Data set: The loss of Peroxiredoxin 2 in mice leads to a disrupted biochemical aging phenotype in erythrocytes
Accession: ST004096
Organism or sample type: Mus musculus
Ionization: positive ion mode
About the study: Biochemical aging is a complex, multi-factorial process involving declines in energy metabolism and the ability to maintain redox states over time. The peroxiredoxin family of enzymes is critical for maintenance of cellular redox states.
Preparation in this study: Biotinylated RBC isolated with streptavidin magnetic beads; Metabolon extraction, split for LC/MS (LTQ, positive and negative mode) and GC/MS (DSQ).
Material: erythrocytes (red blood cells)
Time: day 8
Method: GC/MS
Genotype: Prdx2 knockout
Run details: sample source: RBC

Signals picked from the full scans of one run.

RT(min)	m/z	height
9.58	139.2	1.6e5
9.58	133.1	1.4e5
9.58	230.2	1.1e5
9.58	113.0	1.1e5
9.58	225.6	1.1e5
9.58	206.0	9.2e4
9.58	209.1	8.5e4
9.58	132.1	8.3e4
9.58	76.1	7.7e4
9.58	144.7	7.4e4
9.58	115.1	7.2e4
9.58	172.2	6.6e4
9.58	225.0	6.2e4
9.58	190.2	5.9e4
9.59	96.1	1.1e5
9.62	206.2	6.6e4
9.65	281.2	1.2e5
9.66	74.4	9.0e4
9.72	148.2	7.7e4
9.72	173.3	6.2e4
9.73	185.1	2.4e5
9.73	105.1	2.2e5
9.73	85.1	2.0e5
9.73	268.1	2.0e5
9.73	127.2	1.8e5
9.73	171.2	1.7e5
9.73	134.1	1.7e5
9.73	53.1	1.6e5
9.73	109.2	1.6e5
9.73	142.3	1.4e5
9.73	111.2	1.4e5
9.73	266.7	1.1e5
9.73	199.2	1.1e5
9.73	244.3	1.0e5
9.73	91.2	9.5e4
9.73	241.1	9.1e4
9.73	188.2	9.0e4
9.73	157.1	8.8e4
9.73	281.2	8.7e4
9.73	285.2	8.6e4
9.73	113.3	8.4e4
9.73	125.3	7.6e4
9.73	93.2	7.4e4
9.73	126.4	7.3e4
9.73	66.0	6.9e4
9.73	215.2	6.6e4
9.73	107.2	6.6e4
9.73	153.2	6.0e4
9.73	205.4	6.0e4
9.73	187.2	2.5e5
9.73	89.1	2.1e5
9.73	257.3	2.1e5
9.73	84.1	2.0e5
9.73	99.2	1.6e5
9.73	79.1	1.5e5
9.73	87.1	1.4e5
9.73	86.1	1.4e5
9.73	267.4	1.3e5
9.73	114.3	1.2e5
9.73	60.2	1.2e5
9.73	112.2	1.2e5
9.73	101.1	1.1e5
9.73	96.1	1.0e5
9.73	90.0	9.5e4
9.73	82.2	9.1e4
9.73	135.1	7.8e4
9.73	62.1	7.7e4
9.73	200.4	7.6e4
9.73	174.3	6.9e4
9.73	120.9	6.1e4
9.73	206.5	1.9e5
9.74	144.7	2.3e5
9.75	209.1	9.0e4
9.75	149.2	7.5e4
9.75	356.8	1.1e5
9.75	103.2	1.0e5
9.75	256.3	7.9e4
9.75	148.5	7.8e4
9.75	387.2	6.1e4
9.75	298.2	1.1e5
9.76	211.2	6.5e4
9.77	281.2	9.1e4
9.77	96.1	6.8e4
9.82	341.2	7.6e4
9.82	221.1	6.7e4
9.83	148.9	7.6e4
9.83	69.0	7.7e4
9.83	165.7	7.5e4
9.84	149.2	1.2e5
9.84	346.2	9.4e4
9.84	195.2	9.3e4
9.84	330.2	8.3e4
9.84	268.2	6.2e4
9.84	269.1	1.7e5
9.84	332.1	1.3e5
9.84	119.1	1.3e5
9.84	209.1	1.0e5
9.84	148.1	9.8e4
9.84	252.2	8.4e4
9.84	251.2	6.7e4
9.84	91.0	6.1e4
9.85	131.1	1.5e5
9.85	347.3	8.4e4
9.85	145.2	7.8e4
9.85	223.1	6.6e4
9.85	74.1	1.7e5
9.85	245.2	1.5e5
9.85	157.2	1.4e5
9.85	72.2	1.4e5
9.85	115.1	6.9e4
9.85	132.2	6.6e4
9.85	102.9	6.1e4
9.85	126.1	6.0e4
9.85	154.5	1.4e5
9.85	133.1	1.1e5
9.85	299.1	9.3e4
9.85	114.1	6.1e4
9.86	191.0	8.3e4
9.86	206.2	7.6e4
9.88	193.2	7.5e4
9.88	206.6	1.1e5
9.90	72.2	6.6e4
9.92	355.2	7.9e4
9.92	133.2	6.6e4
9.92	280.9	7.1e4
9.92	193.1	6.7e4
9.93	96.2	7.3e4
9.93	206.2	9.3e4
9.95	146.7	1.1e5
9.98	312.4	7.2e4
10.01	281.2	1.1e5
10.02	96.0	7.3e4
10.03	356.4	1.2e5
10.03	135.1	8.2e4
10.03	295.4	7.7e4
10.03	213.2	1.3e5
10.03	386.8	1.2e5
10.03	388.2	9.7e4
10.03	60.4	9.0e4
10.03	126.4	8.9e4
10.03	116.0	8.6e4
10.03	143.1	7.9e4
10.03	285.2	7.8e4
10.03	253.0	7.4e4
10.03	195.2	7.0e4
10.03	120.0	6.6e4
10.03	84.2	6.1e4
10.03	152.1	6.1e4
10.04	99.1	2.3e5
10.04	117.0	2.0e5
10.04	212.1	1.9e5
10.04	127.1	1.9e5
10.04	126.2	1.8e5
10.04	102.0	1.8e5
10.04	214.9	1.7e5
10.04	160.2	1.7e5
10.04	210.1	1.6e5
10.04	90.1	1.4e5
10.04	191.3	1.2e5
10.04	196.1	1.2e5
10.04	144.7	1.2e5
10.04	70.1	1.2e5
10.04	203.3	1.1e5
10.04	209.1	1.1e5
10.04	119.1	1.1e5
10.04	118.1	1.0e5
10.04	176.2	1.0e5
10.04	61.1	8.9e4
10.04	128.0	8.5e4
10.04	69.0	7.9e4
10.04	222.5	7.9e4
10.04	161.1	7.3e4
10.04	144.0	7.1e4
10.04	267.1	7.0e4
10.04	56.2	6.9e4
10.04	169.2	6.9e4
10.04	66.1	6.2e4
10.04	89.1	2.3e5
10.04	71.1	2.0e5
10.04	58.1	2.0e5
10.04	77.0	2.0e5
10.04	224.0	1.8e5
10.04	91.1	1.7e5
10.04	115.1	1.6e5
10.04	57.1	1.6e5
10.04	238.1	1.4e5
10.04	190.6	1.4e5
10.04	174.0	1.2e5
10.04	86.1	1.2e5
10.04	202.9	1.1e5
10.04	163.1	1.1e5
10.04	63.1	1.0e5
10.04	175.2	1.0e5
10.04	55.1	9.0e4
10.04	328.2	8.2e4
10.04	159.2	7.8e4
10.04	222.0	7.7e4
10.04	329.1	7.2e4
10.05	132.4	1.7e5
10.05	194.2	1.2e5
10.05	97.9	7.1e4
10.05	134.3	6.6e4
10.07	206.4	1.5e5
10.07	265.0	1.8e5
10.07	280.2	9.1e4
10.07	266.3	6.4e4
10.08	265.3	1.4e5
10.09	221.2	6.7e4
10.11	190.9	6.3e4
10.12	257.2	2.3e5
10.12	229.0	8.4e4
10.12	74.1	1.1e5
10.12	72.2	1.0e5
10.12	95.9	7.9e4
10.12	273.2	6.4e4
10.13	200.2	9.8e4
10.13	141.3	9.1e4
10.13	190.3	7.3e4
10.13	174.2	1.6e5
10.13	206.6	1.6e5
10.13	216.2	7.9e4
10.13	51.1	6.9e4
10.13	145.6	5.9e4
10.15	206.7	1.6e5
10.17	157.1	8.2e4
10.17	142.1	6.9e4
10.17	59.1	5.9e4
10.18	208.1	1.2e5
10.19	77.1	9.4e4
10.20	132.9	8.0e4
10.20	191.1	7.3e4
10.23	75.3	6.7e4
10.24	281.1	9.5e4
10.24	209.0	9.1e4
10.27	206.7	2.0e5
10.27	148.1	1.0e5
10.27	205.4	6.3e4
10.31	206.3	6.5e4
10.33	209.1	8.6e4
10.33	76.0	7.0e4
10.33	69.1	7.0e4
10.33	72.2	6.2e4
10.34	267.0	6.6e4
10.34	75.0	1.9e5
10.34	117.0	1.4e5
10.34	285.3	1.2e5
10.35	193.2	6.2e4
10.35	96.3	6.1e4
10.35	68.7	6.0e4
10.37	72.5	8.6e4
10.38	69.1	6.1e4
10.38	191.2	1.0e5
10.38	206.4	8.2e4
10.39	146.2	6.1e4
10.40	76.9	1.0e5
10.40	72.4	6.8e4
10.41	147.4	1.2e5
10.42	156.3	1.1e5
10.42	327.2	2.2e5
10.42	405.1	2.1e5
10.42	253.1	7.3e4
10.42	155.9	6.7e4
10.42	280.9	8.6e4
10.43	66.0	7.0e4
10.45	149.1	9.0e4
10.50	146.7	1.6e5
10.50	148.2	8.9e4
10.51	281.1	1.1e5
10.52	188.2	1.9e5
10.52	208.2	1.5e5
10.52	191.1	1.0e5
10.52	187.5	9.0e4
10.52	428.2	8.7e4
10.52	430.3	6.2e4
10.52	518.2	1.2e5
10.52	189.1	6.9e4
10.54	205.5	6.0e4
10.58	205.9	6.6e4
10.61	65.1	1.2e5
10.61	119.2	8.2e4
10.61	134.2	7.5e4
10.61	117.2	6.7e4
10.61	77.9	6.2e4
10.61	133.1	2.1e5
10.61	55.2	2.0e5
10.61	104.0	1.9e5
10.61	78.2	1.7e5
10.61	90.0	1.7e5
10.61	77.0	1.6e5
10.61	71.1	1.3e5
10.61	106.2	1.2e5
10.61	79.0	1.1e5
10.61	191.2	7.1e4
10.61	56.1	6.2e4
10.62	103.2	1.0e5
10.62	69.1	8.6e4
10.64	72.7	1.6e5
10.65	281.1	8.4e4
10.65	96.1	6.3e4
10.65	205.9	6.0e4
10.66	133.2	6.5e4
10.66	73.4	1.1e5
10.67	148.2	9.0e4
10.67	209.1	1.0e5
10.69	74.3	6.4e4
10.70	146.5	8.4e4
10.70	149.2	7.2e4
10.74	155.3	1.4e5
10.74	148.3	9.8e4
10.74	229.3	7.6e4
10.74	215.2	6.2e4
10.74	86.1	1.7e5
10.74	130.0	1.6e5
10.74	100.2	1.6e5
10.74	59.1	1.6e5
10.74	228.2	1.6e5
10.74	111.9	1.6e5
10.74	200.3	1.5e5
10.74	173.3	1.3e5
10.74	129.0	1.2e5
10.74	99.6	1.1e5
10.74	88.1	1.1e5
10.74	202.4	1.0e5
10.74	154.1	9.7e4
10.74	115.1	9.5e4
10.74	218.2	9.1e4
10.74	148.1	9.0e4
10.74	69.0	8.3e4
10.74	172.3	7.9e4
10.74	114.2	7.7e4
10.74	329.3	7.3e4
10.74	142.0	7.3e4
10.74	171.7	7.1e4
10.74	186.4	7.1e4
10.74	140.2	7.1e4
10.74	67.1	6.2e4
10.75	72.1	2.2e5
10.75	133.1	9.3e4
10.75	191.1	9.2e4
10.75	214.2	8.6e4
10.75	131.1	8.0e4
10.75	116.2	7.6e4
10.75	102.0	7.4e4
10.75	117.1	7.0e4
10.75	85.1	6.0e4
10.75	55.1	6.7e4
10.76	66.1	6.3e4
10.76	282.2	5.9e4
10.78	133.0	7.2e4
10.80	55.1	8.4e4
10.80	206.3	1.2e5
10.80	129.2	8.7e4
10.80	209.1	8.5e4
10.80	72.5	7.9e4
10.81	148.0	6.2e4
10.86	77.1	7.0e4
10.90	66.1	6.2e4
10.92	133.1	6.4e4
10.93	147.3	1.7e5
10.93	72.2	6.4e4
10.94	205.2	6.2e4
10.94	77.4	6.4e4
10.95	76.9	7.5e4
10.97	148.2	6.9e4
10.97	149.1	9.7e4
10.97	206.4	9.0e4
10.98	146.6	7.5e4
10.99	208.1	1.4e5
11.02	133.1	6.9e4
11.02	146.1	6.7e4
11.03	193.1	6.7e4
11.05	191.0	8.8e4
11.06	281.1	9.2e4
11.07	56.1	6.1e4
11.07	206.6	1.5e5
11.10	221.3	7.1e4
11.12	133.1	6.7e4
11.13	148.1	7.6e4
11.13	96.1	6.9e4
11.16	205.9	7.6e4
11.17	206.5	7.6e4
11.18	280.9	1.1e5
11.19	93.1	6.8e4
11.20	146.6	7.1e4
11.22	72.3	6.9e4
11.23	74.5	7.7e4
11.24	76.9	7.2e4
11.27	206.4	7.7e4
11.29	147.1	2.5e5
11.29	66.0	6.2e4
11.29	74.0	7.0e4
11.29	209.1	8.5e4
11.30	299.2	6.7e4
11.31	74.8	9.8e4
11.32	133.1	7.5e4
11.34	280.5	6.3e4
11.35	206.5	1.4e5
11.36	96.1	7.2e4
11.36	68.6	6.0e4
11.36	191.1	8.1e4
